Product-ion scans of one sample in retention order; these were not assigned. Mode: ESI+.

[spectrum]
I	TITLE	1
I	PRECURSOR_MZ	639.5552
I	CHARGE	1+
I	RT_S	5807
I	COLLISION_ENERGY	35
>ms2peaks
369.2999 (9)
371.3204 (16)
387.1469 (32)
389.4265 (76)
407.1389 (33)
579.4470 (11)
603.1222 (9)
611.6122 (18)
620.8391 (40)
621.6663 (100)

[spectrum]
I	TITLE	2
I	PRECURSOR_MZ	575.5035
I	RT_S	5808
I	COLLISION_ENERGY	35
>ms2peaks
263.2988 (35)
319.2020 (63)
459.2425 (25)
476.5333 (29)
487.5566 (29)
515.4300 (29)
531.5168 (27)
543.5245 (29)
556.5273 (26)
557.4544 (100)

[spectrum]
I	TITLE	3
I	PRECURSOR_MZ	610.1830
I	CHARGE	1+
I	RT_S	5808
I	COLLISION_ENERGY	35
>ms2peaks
221.1153 (6)
267.0269 (18)
281.1199 (9)
285.0190 (3)
355.1092 (100)
371.0847 (5)
415.2089 (2)
489.0779 (2)
577.1158 (2)
591.4246 (2)

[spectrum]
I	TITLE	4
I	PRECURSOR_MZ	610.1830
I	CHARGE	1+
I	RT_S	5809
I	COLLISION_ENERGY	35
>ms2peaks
221.0943 (6)
267.0450 (17)
268.1111 (4)
281.1176 (10)
284.9514 (4)
355.1298 (100)
356.1198 (28)
371.0237 (5)
415.1060 (2)
576.9670 (2)

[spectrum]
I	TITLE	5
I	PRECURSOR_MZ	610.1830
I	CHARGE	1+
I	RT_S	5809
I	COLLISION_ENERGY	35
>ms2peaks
221.1026 (9)
222.1145 (5)
267.0353 (18)
268.0506 (12)
269.1381 (7)
281.1028 (11)
282.2288 (7)
355.0513 (90)
356.1384 (100)
357.1312 (52)

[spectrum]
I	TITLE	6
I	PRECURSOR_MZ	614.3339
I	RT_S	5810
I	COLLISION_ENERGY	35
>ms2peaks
283.2088 (16)
355.1365 (32)
356.1376 (52)
357.0790 (100)
358.0923 (81)
359.1746 (35)
415.2575 (27)
595.4672 (32)
596.3884 (17)
597.3261 (21)

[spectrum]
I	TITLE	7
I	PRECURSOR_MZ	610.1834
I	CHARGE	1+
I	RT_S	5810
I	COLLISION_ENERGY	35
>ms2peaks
221.0867 (4)
267.1239 (17)
281.0717 (10)
284.9534 (4)
355.0804 (100)
371.0188 (4)
576.9593 (3)

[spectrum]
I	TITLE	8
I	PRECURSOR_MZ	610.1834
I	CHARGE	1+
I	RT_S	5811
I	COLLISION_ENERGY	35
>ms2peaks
221.0503 (6)
267.0074 (15)
268.0600 (4)
281.1368 (9)
282.2130 (3)
285.0037 (3)
355.1413 (100)
356.1052 (27)
371.0211 (4)

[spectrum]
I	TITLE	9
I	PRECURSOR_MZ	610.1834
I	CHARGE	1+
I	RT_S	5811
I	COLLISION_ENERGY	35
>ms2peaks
221.0575 (9)
266.9935 (15)
268.0530 (11)
269.0604 (6)
281.1072 (11)
282.1519 (7)
355.1464 (88)
356.1308 (100)
357.1163 (45)
372.1458 (7)

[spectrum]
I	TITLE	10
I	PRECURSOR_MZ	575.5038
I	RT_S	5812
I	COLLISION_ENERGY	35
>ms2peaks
239.2634 (13)
245.2184 (18)
263.2377 (33)
319.3959 (33)
501.4538 (18)
513.6137 (19)
529.5323 (13)
543.3925 (14)
557.3507 (100)
558.5976 (17)

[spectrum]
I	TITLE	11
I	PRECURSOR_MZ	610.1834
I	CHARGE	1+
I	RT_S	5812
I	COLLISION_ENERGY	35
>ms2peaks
221.0930 (5)
251.1389 (2)
267.1066 (17)
281.1881 (8)
284.9667 (4)
355.1338 (100)
371.0020 (6)
415.0669 (3)
576.9108 (2)
591.4892 (3)

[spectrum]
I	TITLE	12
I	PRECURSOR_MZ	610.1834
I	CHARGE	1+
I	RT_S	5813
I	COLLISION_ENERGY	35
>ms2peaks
221.0780 (6)
266.9627 (16)
268.0811 (4)
281.1106 (9)
282.1432 (2)
284.9858 (3)
355.1374 (100)
356.0788 (27)
370.9769 (5)
593.3989 (2)

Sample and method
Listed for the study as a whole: Petroselinum crispum, blank sample
Instrument: LTQ-FT (Thermo Fisher Scientific)
This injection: organism: Petroselinum crispum; cultivar: Paramount; treatment: cultivation shelf grown, 34S labeled; tissue: root
Dataset: LC-MS analysis of parsley
